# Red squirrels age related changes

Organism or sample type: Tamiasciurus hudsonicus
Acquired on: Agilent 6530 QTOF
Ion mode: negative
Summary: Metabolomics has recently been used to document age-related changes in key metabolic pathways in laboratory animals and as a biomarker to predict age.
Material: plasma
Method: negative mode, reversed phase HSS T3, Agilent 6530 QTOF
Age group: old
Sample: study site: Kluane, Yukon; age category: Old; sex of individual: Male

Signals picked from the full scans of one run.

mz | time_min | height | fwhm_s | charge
501.279 | 21.85 | 4.2e3 | 3 | -
285.243 | 21.85 | 3.1e3 | 9 | -
311.209 | 21.85 | 2.5e3 | 3 | -
556.304 | 21.85 | 2.2e3 | 4 | -
621.284 | 21.85 | 2.1e3 | 6 | -
409.266 | 21.85 | 2.1e3 | 2 | -
891.480 | 21.85 | 1.9e3 | 6 | 1
487.296 | 21.85 | 1.7e3 | 5 | -
347.171 | 21.86 | 4.1e3 | 3 | 1
347.103 | 21.86 | 2.6e3 | 5 | -
431.295 | 21.86 | 2.5e3 | 4 | -
179.056 | 21.86 | 2.3e3 | 33 | -
583.162 | 21.86 | 1.6e3 | 4 | -
648.262 | 21.87 | 9.3e3 | 5 | 1
634.246 | 21.87 | 9.3e3 | 5 | 1
502.294 | 21.87 | 8.9e3 | 4 | 1
328.099 | 21.87 | 4.3e3 | 5 | -
284.224 | 21.87 | 1.9e3 | 2 | -
497.290 | 21.88 | 5.6e3 | 2 | -
243.196 | 21.88 | 3.7e3 | 4 | -
692.271 | 21.88 | 2.6e3 | 5 | 1
467.307 | 21.89 | 7.0e3 | 2 | 1
698.289 | 21.89 | 5.5e3 | 6 | 1
946.616 | 21.89 | 3.4e3 | 4 | 1
622.273 | 21.89 | 2.8e3 | 6 | -
620.273 | 21.89 | 6.1e3 | 7 | -
441.313 | 21.89 | 1.8e3 | 5 | -
483.321 | 21.89 | 1.7e3 | 13 | -
343.083 | 21.90 | 7.8e3 | 4 | 1
542.252 | 21.90 | 5.7e3 | 3 | 1
511.294 | 21.90 | 3.8e3 | 4 | -
395.276 | 21.90 | 3.3e3 | 7 | 1
574.189 | 21.90 | 2.1e3 | 4 | 1
688.261 | 21.90 | 2.1e3 | 7 | -
383.248 | 21.91 | 4.9e3 | 4 | 1
967.581 | 21.91 | 2.0e3 | 3 | 1
311.220 | 21.92 | 4.1e3 | 3 | -
610.248 | 21.92 | 2.6e3 | 5 | 1
678.235 | 21.92 | 2.2e3 | 4 | 1
237.185 | 21.92 | 1.7e3 | 3 | -
866.554 | 21.93 | 8.0e3 | 3 | 1
369.213 | 21.93 | 6.1e3 | 4 | 1
582.265 | 21.93 | 4.1e3 | 3 | 1
546.286 | 21.93 | 3.7e3 | 3 | 1
450.268 | 21.93 | 2.7e3 | 3 | -
305.249 | 21.94 | 1.0e4 | 4 | 1
528.288 | 21.94 | 9.1e3 | 5 | 1
842.555 | 21.94 | 4.8e3 | 3 | 1
606.304 | 21.94 | 4.3e3 | 5 | -
271.226 | 21.94 | 4.1e3 | 4 | -
134.893 | 21.94 | 4.1e3 | 7 | 1
155.107 | 21.94 | 4.1e3 | 3 | 1
405.264 | 21.94 | 2.0e3 | 4 | 1
387.210 | 21.94 | 1.7e3 | 4 | 1
385.218 | 21.94 | 5.3e3 | 4 | -
271.228 | 21.94 | 3.1e3 | 4 | -
439.211 | 21.94 | 2.7e3 | 3 | 1
721.468 | 21.94 | 1.6e3 | 2 | -
467.316 | 21.95 | 7.5e3 | 6 | -
309.174 | 21.95 | 3.3e3 | 11 | 1
453.311 | 21.95 | 2.9e3 | 3 | 1
407.199 | 21.95 | 2.3e3 | 3 | -
128.950 | 21.95 | 1.9e3 | 7 | -
339.251 | 21.96 | 2.6e3 | 3 | -
481.320 | 21.96 | 1.7e3 | 7 | -
132.936 | 21.96 | 1.7e3 | 6 | -
455.291 | 21.97 | 2.1e3 | 5 | -
463.301 | 21.98 | 1.7e3 | 12 | -
435.309 | 21.99 | 3.9e3 | 6 | 1
768.293 | 21.99 | 2.1e3 | 4 | 1
313.238 | 21.99 | 1.2e4 | 3 | -
622.290 | 21.99 | 6.9e3 | 4 | -
700.306 | 21.99 | 6.3e3 | 5 | 1
449.291 | 21.99 | 4.4e3 | 5 | 1
624.287 | 21.99 | 3.1e3 | 4 | 1
690.278 | 21.99 | 2.2e3 | 5 | -
952.625 | 21.99 | 2.1e3 | 3 | 1
762.275 | 21.99 | 1.6e3 | 4 | 1
650.277 | 22.00 | 1.1e4 | 4 | 1
636.261 | 22.00 | 9.3e3 | 4 | 1
249.149 | 22.00 | 6.6e3 | 3 | 1
504.309 | 22.00 | 6.4e3 | 4 | 1
694.287 | 22.00 | 3.5e3 | 4 | 1
369.221 | 22.00 | 2.5e3 | 3 | -
832.568 | 22.00 | 2.5e3 | 3 | 1
712.261 | 22.00 | 1.8e3 | 4 | 1
868.570 | 22.01 | 5.1e3 | 4 | 1
395.280 | 22.01 | 3.1e3 | 6 | 1
129.936 | 22.01 | 2.3e3 | 10 | -
423.287 | 22.01 | 1.7e3 | 7 | -
383.226 | 22.03 | 8.9e3 | 2 | 1
856.568 | 22.03 | 2.9e3 | 3 | -
899.588 | 22.03 | 2.2e3 | 4 | 1
281.214 | 22.04 | 2.3e3 | 3 | -
880.570 | 22.04 | 2.0e3 | 3 | -
516.287 | 22.04 | 7.7e3 | 4 | -
544.267 | 22.04 | 5.5e3 | 4 | 1
674.276 | 22.04 | 4.0e3 | 3 | 1
594.304 | 22.04 | 3.9e3 | 4 | 1
660.263 | 22.04 | 3.6e3 | 4 | 1
